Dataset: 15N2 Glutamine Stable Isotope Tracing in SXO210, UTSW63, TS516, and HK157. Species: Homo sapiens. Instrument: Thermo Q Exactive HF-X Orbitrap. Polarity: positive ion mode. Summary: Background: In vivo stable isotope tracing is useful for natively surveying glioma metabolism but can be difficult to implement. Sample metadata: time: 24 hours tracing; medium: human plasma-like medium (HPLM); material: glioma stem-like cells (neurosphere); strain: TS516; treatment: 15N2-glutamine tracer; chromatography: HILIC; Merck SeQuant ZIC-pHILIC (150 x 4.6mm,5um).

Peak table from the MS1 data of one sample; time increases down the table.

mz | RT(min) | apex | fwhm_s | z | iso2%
77.626 | 6.80 | 2.8e4 | 9 | - | -
103.039 | 6.82 | 2.0e5 | 9 | - | -
247.003 | 6.82 | 2.0e5 | 14 | - | -
200.067 | 6.82 | 1.9e5 | 8 | - | -
266.864 | 6.82 | 1.7e5 | 14 | - | -
146.925 | 6.82 | 1.4e5 | 19 | - | -
278.954 | 6.82 | 1.3e5 | 12 | - | -
290.883 | 6.82 | 1.1e5 | 9 | - | -
282.838 | 6.82 | 1.0e5 | 9 | - | -
168.945 | 6.82 | 8.6e4 | 16 | - | -
448.115 | 6.82 | 7.5e4 | 10 | - | -
302.973 | 6.82 | 6.6e4 | 10 | - | -
385.152 | 6.82 | 6.5e4 | 16 | - | -
85.028 | 6.82 | 6.1e4 | 9 | - | -
250.948 | 6.82 | 4.0e4 | 13 | - | -
207.997 | 6.82 | 3.6e4 | 5 | - | -
146.081 | 6.82 | 3.4e4 | 25 | - | -
216.867 | 6.82 | 3.3e4 | 19 | - | -
166.051 | 6.84 | 1.9e5 | 16 | - | -
201.071 | 6.84 | 9.7e4 | 8 | - | -
208.169 | 6.84 | 8.4e4 | 9 | - | -
224.846 | 6.84 | 8.0e4 | 8 | - | -
306.857 | 6.84 | 7.6e4 | 12 | - | -
372.828 | 6.84 | 6.8e4 | 9 | - | -
125.071 | 6.84 | 3.8e4 | 19 | - | -
144.065 | 6.84 | 3.7e4 | 13 | - | -
760.582 | 6.84 | 3.6e4 | 19 | - | -
322.831 | 6.84 | 3.3e4 | 26 | - | -
118.068 | 6.84 | 2.9e4 | 42 | - | -
77.637 | 6.84 | 2.4e4 | 19 | - | -
200.042 | 6.84 | 2.4e4 | 12 | - | -
182.031 | 6.86 | 1.1e5 | 17 | - | -
129.065 | 6.86 | 6.7e4 | 19 | - | -
118.064 | 6.86 | 6.4e4 | 12 | - | -
188.175 | 6.86 | 5.9e4 | 14 | - | -
260.905 | 6.86 | 5.8e4 | 26 | - | -
316.079 | 6.86 | 5.3e4 | 12 | - | -
102.034 | 6.86 | 4.7e4 | 15 | - | -
124.039 | 6.86 | 4.3e4 | 20 | - | -
82.052 | 6.86 | 3.9e4 | 12 | - | -
280.048 | 6.86 | 3.7e4 | 7 | - | -
299.977 | 6.86 | 2.9e4 | 8 | - | -
107.085 | 6.86 | 2.7e4 | 22 | - | -
226.044 | 6.88 | 3.7e5 | 9 | - | -
242.018 | 6.88 | 2.0e5 | 8 | - | -
147.043 | 6.88 | 1.3e5 | 8 | - | -
264.000 | 6.88 | 9.7e4 | 9 | - | -
257.992 | 6.88 | 6.1e4 | 8 | - | -
324.021 | 6.88 | 5.6e4 | 5 | - | -
248.026 | 6.88 | 5.3e4 | 8 | - | -
303.992 | 6.88 | 5.1e4 | 7 | - | -
242.961 | 6.88 | 4.6e4 | 23 | - | -
244.932 | 6.88 | 4.6e4 | 27 | - | -
308.047 | 6.88 | 4.5e4 | 6 | - | -
91.054 | 6.90 | 3.4e5 | 19 | 1 | -
123.044 | 6.90 | 3.3e5 | 8 | - | -
95.049 | 6.90 | 9.9e4 | 8 | - | -
119.049 | 6.92 | 1.5e5 | 8 | - | -
147.998 | 6.92 | 5.8e4 | 6 | - | -
208.117 | 6.92 | 3.6e4 | 7 | - | -
178.873 | 6.92 | 3.2e4 | 8 | - | -
157.108 | 6.92 | 3.1e4 | 9 | - | -
279.038 | 6.92 | 2.4e4 | 7 | - | -
118.065 | 6.94 | 5.1e4 | 8 | - | -
199.998 | 6.94 | 4.4e4 | 33 | - | -
147.076 | 6.96 | 1.8e5 | 13 | - | -
123.940 | 7.00 | 7.6e4 | 16 | - | -
173.091 | 7.00 | 2.6e4 | 7 | - | -
167.078 | 7.00 | 2.4e4 | 16 | - | -
322.909 | 7.02 | 4.1e4 | 29 | - | -
107.966 | 7.04 | 1.3e5 | 19 | - | -
174.032 | 7.04 | 1.1e5 | 11 | - | -
139.914 | 7.04 | 6.3e4 | 19 | - | -
338.883 | 7.04 | 5.8e4 | 23 | - | -
320.872 | 7.06 | 6.5e4 | 19 | - | -
304.898 | 7.06 | 6.5e4 | 40 | - | -
396.841 | 7.06 | 3.8e4 | 25 | - | -
148.034 | 7.06 | 3.6e4 | 7 | - | -
149.128 | 7.08 | 2.5e4 | 9 | - | -
194.102 | 7.10 | 4.1e4 | 8 | - | -
105.074 | 7.10 | 3.7e4 | 8 | - | -
214.947 | 7.12 | 4.1e5 | 5 | - | -
98.984 | 7.12 | 1.6e5 | 5 | - | -
176.992 | 7.12 | 9.0e4 | 6 | - | -
230.921 | 7.12 | 8.3e4 | 5 | - | -
272.906 | 7.12 | 4.0e4 | 5 | - | -
97.039 | 7.14 | 5.5e4 | 18 | - | -
172.036 | 7.14 | 3.7e4 | 5 | - | -
188.102 | 7.16 | 2.5e4 | 4 | - | -
378.830 | 7.16 | 2.5e4 | 9 | - | -
113.115 | 7.16 | 2.4e4 | 5 | - | -
198.082 | 7.18 | 1.3e5 | 7 | - | -
198.080 | 7.18 | 7.9e4 | 6 | - | -
169.133 | 7.18 | 2.7e4 | 32 | - | -
282.118 | 7.19 | 9.4e4 | 18 | - | -
188.091 | 7.19 | 6.0e4 | 18 | - | -
261.096 | 7.19 | 5.5e4 | 7 | - | -
193.001 | 7.19 | 5.1e4 | 15 | - | -
186.123 | 7.19 | 5.1e4 | 27 | - | -
100.131 | 7.19 | 4.0e4 | 8 | - | -
